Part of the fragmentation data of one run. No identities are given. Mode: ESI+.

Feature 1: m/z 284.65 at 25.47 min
peak_mz | Rel. Int.
57.067 | 999
201.044 | 730
266.996 | 711
267.003 | 650
250.970 | 647
279.093 | 623
250.965 | 610
250.961 | 467
105.069 | 452
81.070 | 443
69.069 | 441
95.083 | 436
67.052 | 426
279.088 | 422

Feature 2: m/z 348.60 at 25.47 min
peak_mz | Rel. Int.
210.107 | 999
235.049 | 945
57.069 | 548
210.103 | 531
57.067 | 508
326.967 | 442
326.959 | 414
327.078 | 412
338.329 | 402
338.342 | 391
327.073 | 366
95.083 | 359
73.046 | 359
340.398 | 350

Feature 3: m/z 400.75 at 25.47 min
peak_mz | Rel. Int.
283.261 | 999
283.266 | 825
327.078 | 782
360.327 | 722
109.098 | 644
69.068 | 633
57.068 | 625
73.044 | 611
327.071 | 602
360.319 | 576
109.101 | 537
215.124 | 506
129.053 | 499
311.297 | 498

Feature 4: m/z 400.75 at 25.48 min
peak_mz | Rel. Int.
283.266 | 999
283.262 | 892
360.324 | 822
327.076 | 820
311.292 | 726
311.304 | 659
360.319 | 635
311.299 | 551
57.067 | 518
399.179 | 460
111.039 | 449
385.292 | 439
164.916 | 424
283.252 | 423

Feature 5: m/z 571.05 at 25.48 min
peak_mz | Rel. Int.
519.443 | 999
520.439 | 404
555.300 | 294
545.354 | 273
545.331 | 268
523.360 | 261
531.258 | 254
89.057 | 251
547.218 | 227
531.235 | 221
133.085 | 210
283.262 | 208
549.331 | 201
561.373 | 195

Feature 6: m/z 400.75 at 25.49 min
peak_mz | Rel. Int.
283.264 | 999
283.259 | 754
311.297 | 737
360.321 | 720
327.078 | 661
184.889 | 601
360.329 | 597
387.249 | 597
109.100 | 537
387.240 | 532
399.171 | 530
327.086 | 506
164.921 | 500
57.068 | 474

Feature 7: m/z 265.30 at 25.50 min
peak_mz | Rel. Int.
256.264 | 999
256.268 | 881
57.069 | 259
257.265 | 182
88.073 | 172
256.279 | 161
71.085 | 130
71.082 | 108
257.258 | 107
102.090 | 93
69.069 | 92
95.083 | 85
105.067 | 68
55.052 | 61

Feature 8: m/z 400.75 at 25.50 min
peak_mz | Rel. Int.
360.321 | 999
283.262 | 819
327.078 | 795
327.073 | 781
360.327 | 727
283.269 | 644
399.176 | 593
311.292 | 569
164.921 | 514
109.098 | 450
311.299 | 444
184.887 | 443
387.246 | 432
57.068 | 431

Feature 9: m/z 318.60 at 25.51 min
peak_mz | Rel. Int.
161.096 | 999
312.333 | 686
312.358 | 646
135.044 | 521
232.076 | 503
311.289 | 336
311.163 | 303
313.363 | 249
57.066 | 234
313.328 | 210
69.067 | 154
109.100 | 131
162.097 | 130
204.081 | 130

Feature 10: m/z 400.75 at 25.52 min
peak_mz | Rel. Int.
399.182 | 999
327.078 | 875
360.321 | 823
360.329 | 812
283.264 | 756
311.292 | 747
109.098 | 672
283.259 | 657
311.299 | 606
283.252 | 512
164.916 | 507
184.886 | 502
387.246 | 502
57.067 | 497

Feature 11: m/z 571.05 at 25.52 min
peak_mz | Rel. Int.
133.084 | 999
89.058 | 850
327.200 | 467
371.224 | 454
519.430 | 420
177.109 | 370
415.243 | 243
415.266 | 219
555.313 | 215
545.338 | 190
281.045 | 175
531.248 | 172
232.069 | 171
523.363 | 167

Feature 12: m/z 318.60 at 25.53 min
peak_mz | Rel. Int.
161.094 | 999
312.325 | 821
312.360 | 667
135.044 | 545
232.076 | 387
311.294 | 340
57.066 | 320
313.333 | 270
204.081 | 226
311.163 | 215
313.363 | 214
177.055 | 198
57.070 | 193
67.052 | 171

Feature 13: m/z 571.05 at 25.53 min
peak_mz | Rel. Int.
519.440 | 999
532.268 | 418
519.456 | 386
520.438 | 376
545.341 | 372
523.357 | 360
531.258 | 343
232.074 | 335
531.251 | 325
531.222 | 314
532.255 | 311
318.145 | 301
200.861 | 299
531.264 | 297

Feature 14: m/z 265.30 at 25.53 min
peak_mz | Rel. Int.
256.264 | 999
57.068 | 348
257.264 | 156
88.074 | 109
102.090 | 106
88.072 | 103
102.087 | 91
71.084 | 90
55.052 | 90
257.258 | 82
257.273 | 76
95.084 | 68
69.068 | 67
81.070 | 63

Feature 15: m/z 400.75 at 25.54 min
peak_mz | Rel. Int.
327.073 | 999
283.266 | 953
283.259 | 867
399.168 | 681
360.321 | 677
360.329 | 658
399.176 | 614
311.302 | 591
184.889 | 587
311.289 | 580
164.917 | 558
283.271 | 552
164.921 | 535
399.182 | 517

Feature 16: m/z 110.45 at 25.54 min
peak_mz | Rel. Int.
55.053 | 999
67.053 | 876
62.928 | 819
65.037 | 775
77.037 | 742
79.052 | 630
91.051 | 598
58.064 | 555
80.972 | 445
51.022 | 373
93.043 | 294
53.037 | 260
64.927 | 201
55.016 | 191

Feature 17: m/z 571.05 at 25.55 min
peak_mz | Rel. Int.
519.437 | 999
519.431 | 788
133.082 | 495
519.450 | 443
545.345 | 408
531.252 | 397
89.057 | 365
531.226 | 351
561.380 | 340
133.087 | 338
532.275 | 333
555.307 | 314
545.338 | 312
555.287 | 309

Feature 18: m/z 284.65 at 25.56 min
peak_mz | Rel. Int.
57.068 | 999
71.084 | 653
279.095 | 653
266.994 | 576
201.046 | 562
81.070 | 542
55.054 | 510
267.001 | 507
57.072 | 505
83.084 | 497
89.060 | 495
95.083 | 490
267.006 | 487
95.086 | 479

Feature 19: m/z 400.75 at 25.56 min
peak_mz | Rel. Int.
283.267 | 999
283.259 | 910
360.324 | 903
360.316 | 846
311.297 | 794
327.084 | 775
360.330 | 754
399.177 | 715
327.079 | 644
311.292 | 641
184.888 | 617
57.068 | 553
283.274 | 545
399.182 | 523

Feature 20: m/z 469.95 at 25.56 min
peak_mz | Rel. Int.
443.183 | 999
443.195 | 861
457.329 | 854
443.340 | 814
459.171 | 768
457.344 | 758
443.169 | 745
387.111 | 724
439.200 | 705
455.314 | 580
463.344 | 567
327.079 | 543
109.098 | 541
383.136 | 516

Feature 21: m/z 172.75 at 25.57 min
peak_mz | Rel. Int.
67.053 | 999
55.053 | 849
57.068 | 545
91.053 | 504
79.054 | 360
77.037 | 328
109.098 | 303
81.068 | 301
62.928 | 294
93.068 | 282
171.135 | 225
107.083 | 221
81.071 | 218
105.069 | 200

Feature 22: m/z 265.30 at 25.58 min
peak_mz | Rel. Int.
256.264 | 999
256.273 | 304
57.068 | 289
88.073 | 153
257.267 | 126
256.277 | 125
102.090 | 118
88.077 | 100
257.274 | 85
71.082 | 81
71.085 | 80
69.068 | 68
256.284 | 61
95.083 | 59

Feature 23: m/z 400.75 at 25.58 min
peak_mz | Rel. Int.
283.262 | 999
311.297 | 609
327.079 | 558
57.067 | 541
360.322 | 527
327.074 | 480
283.255 | 443
109.098 | 436
360.327 | 409
399.182 | 409
399.177 | 396
327.086 | 373
95.083 | 364
311.287 | 354

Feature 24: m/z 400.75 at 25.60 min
peak_mz | Rel. Int.
283.262 | 999
283.266 | 955
327.076 | 673
57.067 | 613
81.068 | 613
360.324 | 540
360.316 | 522
327.068 | 515
109.098 | 512
311.289 | 501
399.168 | 461
311.294 | 455
184.888 | 437
399.182 | 432

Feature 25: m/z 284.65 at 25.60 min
peak_mz | Rel. Int.
57.068 | 999
201.044 | 487
279.093 | 429
201.040 | 380
95.084 | 353
71.084 | 298
81.068 | 292
55.053 | 291
250.976 | 278
267.001 | 278
69.067 | 268
123.116 | 262
235.049 | 261
279.086 | 250

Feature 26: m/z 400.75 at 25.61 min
peak_mz | Rel. Int.
283.262 | 999
327.081 | 927
327.076 | 897
399.176 | 882
311.297 | 858
399.185 | 701
399.171 | 684
109.097 | 582
109.100 | 555
184.882 | 552
360.327 | 531
311.287 | 507
164.919 | 503
369.123 | 501

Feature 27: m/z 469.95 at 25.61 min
peak_mz | Rel. Int.
459.177 | 999
443.198 | 714
443.183 | 683
443.334 | 606
457.356 | 549
439.202 | 508
327.076 | 408
387.122 | 397
133.085 | 353
383.135 | 351
458.353 | 319
89.057 | 312
465.319 | 306
455.328 | 302

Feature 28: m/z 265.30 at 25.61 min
peak_mz | Rel. Int.
256.264 | 999
57.068 | 328
88.074 | 209
257.272 | 148
257.267 | 141
102.090 | 139
257.263 | 135
256.289 | 114
71.083 | 102
257.258 | 79
158.152 | 73
69.067 | 72
95.083 | 68
55.053 | 66

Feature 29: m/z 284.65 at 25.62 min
peak_mz | Rel. Int.
57.068 | 999
279.100 | 615
279.093 | 601
201.046 | 571
71.085 | 457
201.050 | 454
267.001 | 434
266.994 | 422
201.040 | 418
95.084 | 398
279.088 | 380
250.966 | 344
81.067 | 305
55.054 | 296

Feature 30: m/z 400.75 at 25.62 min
peak_mz | Rel. Int.
283.267 | 999
311.297 | 837
327.084 | 785
283.259 | 778
327.079 | 727
311.292 | 715
57.068 | 711
109.103 | 658
327.074 | 626
184.888 | 601
109.098 | 584
164.919 | 542
399.180 | 519
399.174 | 485

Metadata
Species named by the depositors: Water
Study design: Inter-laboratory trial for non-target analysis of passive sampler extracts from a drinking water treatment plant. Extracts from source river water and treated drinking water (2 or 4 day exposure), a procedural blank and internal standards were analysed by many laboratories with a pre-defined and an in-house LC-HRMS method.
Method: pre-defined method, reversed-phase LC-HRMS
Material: drinking water passive sampler extract
Repository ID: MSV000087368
